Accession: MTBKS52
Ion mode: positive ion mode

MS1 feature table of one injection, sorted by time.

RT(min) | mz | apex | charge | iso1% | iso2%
8.21 | 130.008 | 1.3e1 | - | - | -
8.22 | 148.975 | 3.0e0 | - | - | -
8.23 | 110.019 | 3.1e1 | - | - | -
8.23 | 111.986 | 2.7e1 | - | - | -
8.23 | 169.976 | 1.9e1 | - | - | -
8.23 | 166.989 | 3.0e0 | - | - | -
8.24 | 143.963 | 2.0e1 | - | - | -
8.24 | 101.508 | 8.1e0 | - | - | -
8.24 | 101.964 | 4.1e0 | - | - | -
8.25 | 145.935 | 1.7e1 | - | - | -
8.25 | 149.952 | 9.1e0 | - | - | -
8.25 | 142.993 | 5.8e0 | - | - | -
8.25 | 304.884 | 4.1e0 | - | - | -
8.26 | 159.965 | 1.9e1 | - | - | -
8.26 | 453.798 | 3.0e0 | - | - | -
8.27 | 143.047 | 8.1e0 | - | - | -
8.28 | 228.199 | 3.1e1 | - | - | -
8.28 | 108.962 | 3.0e0 | - | - | -
8.29 | 171.994 | 2.0e1 | - | - | -
8.29 | 115.967 | 2.0e1 | - | - | -
8.29 | 139.990 | 1.9e1 | - | - | -
8.29 | 124.956 | 6.1e0 | - | - | -
8.29 | 110.526 | 3.0e0 | - | - | -
8.30 | 229.203 | 1.0e1 | - | - | -
8.30 | 114.975 | 9.8e0 | - | - | -
8.30 | 112.518 | 8.8e0 | - | - | -
8.30 | 193.159 | 6.1e0 | - | - | -
8.30 | 171.158 | 4.1e0 | - | - | -
8.30 | 100.960 | 3.0e0 | - | - | -
8.31 | 184.989 | 1.6e1 | - | - | -
8.31 | 102.130 | 7.1e0 | - | - | -
8.31 | 242.884 | 6.1e0 | - | - | -
8.32 | 112.518 | 8.8e0 | - | - | -
8.32 | 116.970 | 5.1e0 | - | - | -
8.32 | 208.942 | 3.0e0 | - | - | -
8.33 | 114.970 | 8.1e0 | - | - | -
8.33 | 109.020 | 5.1e0 | - | - | -
8.33 | 291.190 | 3.0e0 | - | - | -
8.34 | 236.938 | 1.0e1 | - | - | -
8.34 | 155.977 | 4.6e0 | - | - | -
8.35 | 154.992 | 1.5e1 | - | - | -
8.35 | 113.014 | 9.1e0 | - | - | -
8.36 | 149.955 | 9.1e0 | - | - | -
8.36 | 114.962 | 8.1e0 | - | - | -
8.36 | 114.072 | 4.1e0 | - | - | -
8.36 | 217.865 | 3.0e0 | - | - | -
8.37 | 100.509 | 2.4e1 | - | - | -
8.37 | 131.968 | 7.1e0 | - | - | -
8.38 | 100.008 | 5.1e0 | - | - | -
8.39 | 171.146 | 7.1e0 | - | - | -
8.40 | 117.936 | 9.9e0 | - | - | -
8.41 | 165.992 | 8.5e0 | - | - | -
8.42 | 600.351 | 3.0e0 | - | - | -
8.43 | 139.987 | 1.7e1 | - | - | -
8.43 | 241.886 | 1.7e1 | - | - | -
8.43 | 169.976 | 1.6e1 | - | - | -
8.43 | 117.932 | 5.1e0 | - | - | -
8.43 | 137.991 | 4.1e0 | - | - | -
8.44 | 182.982 | 1.4e1 | - | - | -
8.46 | 154.995 | 1.9e1 | - | - | -
8.46 | 112.520 | 8.1e0 | - | - | -
8.47 | 102.020 | 8.5e0 | - | - | -
8.47 | 275.890 | 7.1e0 | - | - | -
8.47 | 126.954 | 4.1e0 | - | - | -
8.47 | 109.023 | 4.1e0 | - | - | -
8.48 | 141.962 | 4.3e1 | - | - | -
8.48 | 241.889 | 2.1e1 | - | - | -
8.50 | 229.209 | 3.0e0 | - | - | -
8.52 | 125.991 | 3.0e0 | - | - | -
8.52 | 127.968 | 5.1e0 | - | - | -
8.52 | 636.214 | 3.0e0 | - | - | -
8.53 | 182.988 | 1.3e1 | - | - | -
8.53 | 110.517 | 5.1e0 | - | - | -
8.54 | 100.961 | 4.1e0 | - | - | -
8.55 | 129.949 | 5.1e0 | - | - | -
8.56 | 112.521 | 1.0e1 | - | - | -
8.57 | 110.018 | 2.9e1 | - | - | -
8.57 | 241.883 | 2.5e1 | - | - | -
8.57 | 114.969 | 1.4e1 | - | - | -
8.57 | 145.925 | 1.2e1 | - | - | -
8.57 | 115.964 | 2.1e1 | - | - | -
8.58 | 167.988 | 3.0e0 | - | - | -
8.59 | 101.072 | 5.1e0 | - | - | -
8.59 | 217.869 | 4.1e0 | - | - | -
8.60 | 158.006 | 1.9e1 | - | - | -
8.60 | 117.937 | 1.5e1 | - | - | -
8.60 | 453.783 | 3.0e0 | - | - | -
8.61 | 111.983 | 2.7e1 | - | - | -
8.61 | 113.016 | 1.0e1 | - | - | -
8.63 | 114.973 | 1.5e1 | - | - | -
8.63 | 242.883 | 4.1e0 | - | - | -
8.63 | 400.822 | 2.0e0 | - | - | -
8.64 | 129.965 | 3.0e0 | - | - | -
8.65 | 169.981 | 1.8e1 | - | - | -
8.65 | 259.893 | 5.1e0 | - | - | -
8.65 | 116.969 | 3.0e0 | - | - | -
8.66 | 199.990 | 8.5e0 | - | - | -
8.67 | 165.991 | 8.1e0 | - | - | -
8.68 | 102.093 | 3.0e0 | - | - | -
8.69 | 176.967 | 6.8e0 | - | - | -
8.69 | 140.958 | 6.4e0 | - | - | -
8.69 | 147.973 | 6.1e0 | - | - | -
8.69 | 143.039 | 5.1e0 | - | - | -
8.70 | 101.010 | 4.1e0 | - | - | -
8.71 | 111.520 | 1.5e1 | - | - | -
8.75 | 159.964 | 1.8e1 | - | - | -
8.75 | 171.996 | 1.4e1 | - | - | -
8.77 | 109.017 | 5.1e0 | - | - | -
8.78 | 139.989 | 1.8e1 | - | - | -
8.78 | 204.970 | 7.1e0 | - | - | -
8.79 | 101.505 | 5.1e0 | - | - | -
8.79 | 111.987 | 2.0e1 | - | - | -
8.79 | 100.011 | 7.1e0 | - | - | -
8.80 | 156.971 | 1.8e1 | - | - | -
8.80 | 208.940 | 6.1e0 | - | - | -
8.81 | 159.970 | 1.8e1 | - | - | -
8.81 | 125.968 | 4.1e0 | - | - | -
8.82 | 111.522 | 1.3e1 | - | - | -
8.82 | 117.958 | 1.1e1 | - | - | -
8.82 | 140.957 | 8.3e0 | - | - | -
8.82 | 163.994 | 4.1e0 | - | - | -
8.83 | 158.003 | 2.1e1 | - | - | -
8.83 | 182.984 | 1.4e1 | - | - | -
8.83 | 153.984 | 9.5e0 | - | - | -
8.83 | 243.891 | 7.8e0 | - | - | -
8.84 | 111.984 | 2.2e1 | - | - | -
8.84 | 140.993 | 1.3e1 | - | - | -
8.84 | 126.956 | 8.1e0 | - | - | -
8.85 | 112.515 | 8.1e0 | - | - | -
8.85 | 259.905 | 4.1e0 | - | - | -
8.86 | 115.965 | 2.1e1 | - | - | -
8.88 | 113.016 | 1.1e1 | - | - | -
8.88 | 149.967 | 3.3e0 | - | - | -
8.90 | 114.082 | 3.0e0 | - | - | -
8.90 | 303.893 | 9.1e0 | - | - | -
8.91 | 114.969 | 1.6e1 | - | - | -
8.93 | 140.948 | 7.1e0 | - | - | -
8.94 | 158.008 | 1.8e1 | - | - | -
8.94 | 111.979 | 1.8e1 | - | - | -
8.95 | 138.969 | 3.5e0 | - | - | -
8.96 | 137.980 | 6.1e0 | - | - | -
8.96 | 169.974 | 1.7e1 | - | - | -
8.96 | 159.971 | 1.3e1 | - | - | -
8.96 | 112.085 | 4.1e0 | - | - | -
8.97 | 139.987 | 2.1e1 | - | - | -
8.97 | 110.516 | 4.1e0 | - | - | -
8.98 | 171.997 | 1.1e1 | - | - | -
8.98 | 117.935 | 7.1e0 | - | - | -
8.99 | 114.018 | 4.1e0 | - | - | -
8.99 | 101.055 | 3.1e0 | - | - | -
9.00 | 114.974 | 1.1e1 | - | - | -
9.00 | 126.959 | 9.1e0 | - | - | -
9.00 | 195.911 | 3.0e0 | - | - | -
9.01 | 157.999 | 1.7e1 | - | - | -
9.01 | 142.980 | 1.0e1 | - | - | -
9.01 | 163.086 | 6.1e0 | - | - | -
9.01 | 171.141 | 3.0e0 | - | - | -
9.02 | 419.231 | 2.3e1 | - | - | -
9.02 | 275.196 | 1.3e1 | - | - | -
9.03 | 474.250 | 4.1e1 | - | - | -
9.03 | 147.065 | 7.1e0 | - | - | -
9.03 | 113.018 | 7.1e0 | - | - | -
9.03 | 102.129 | 5.6e0 | - | - | -
9.04 | 267.123 | 2.4e1 | - | - | -
9.04 | 140.968 | 1.0e1 | - | - | -
9.04 | 195.932 | 4.1e0 | - | - | -
9.05 | 466.222 | 2.5e1 | - | - | -
9.05 | 139.022 | 3.0e0 | - | - | -
9.06 | 102.030 | 4.1e0 | - | - | -
9.07 | 100.509 | 2.4e1 | - | - | -
9.07 | 369.163 | 1.5e1 | - | - | -
9.07 | 487.099 | 1.4e1 | - | - | -
9.07 | 138.990 | 6.1e0 | - | - | -
9.07 | 102.093 | 5.1e0 | - | - | -
9.07 | 282.893 | 3.0e0 | - | - | -
9.08 | 101.508 | 5.1e0 | - | - | -
9.08 | 176.973 | 5.1e0 | - | - | -
9.08 | 147.072 | 4.1e0 | - | - | -
9.09 | 171.993 | 1.7e1 | - | - | -
9.10 | 100.010 | 7.1e0 | - | - | -
9.11 | 303.888 | 8.1e0 | - | - | -
9.12 | 111.983 | 2.1e1 | - | - | -
9.12 | 109.020 | 4.1e0 | - | - | -
9.13 | 404.196 | 1.4e1 | 1 | 29 | -
9.13 | 113.013 | 1.1e1 | - | - | -
9.13 | 102.030 | 9.1e0 | - | - | -
9.13 | 137.990 | 6.8e0 | - | - | -
9.14 | 159.966 | 2.0e1 | - | - | -
9.16 | 131.961 | 6.1e0 | - | - | -
9.16 | 110.519 | 4.1e0 | - | - | -
9.18 | 111.519 | 2.2e1 | - | - | -
9.18 | 258.887 | 1.2e1 | - | - | -
9.18 | 149.957 | 9.1e0 | - | - | -
9.18 | 489.091 | 6.1e0 | - | - | -
9.19 | 115.967 | 2.1e1 | - | - | -
9.19 | 389.172 | 8.1e0 | - | - | -
9.20 | 410.173 | 8.5e0 | - | - | -
9.20 | 140.947 | 4.1e0 | - | - | -
9.21 | 199.993 | 6.2e0 | - | - | -
9.21 | 165.989 | 6.1e0 | - | - | -
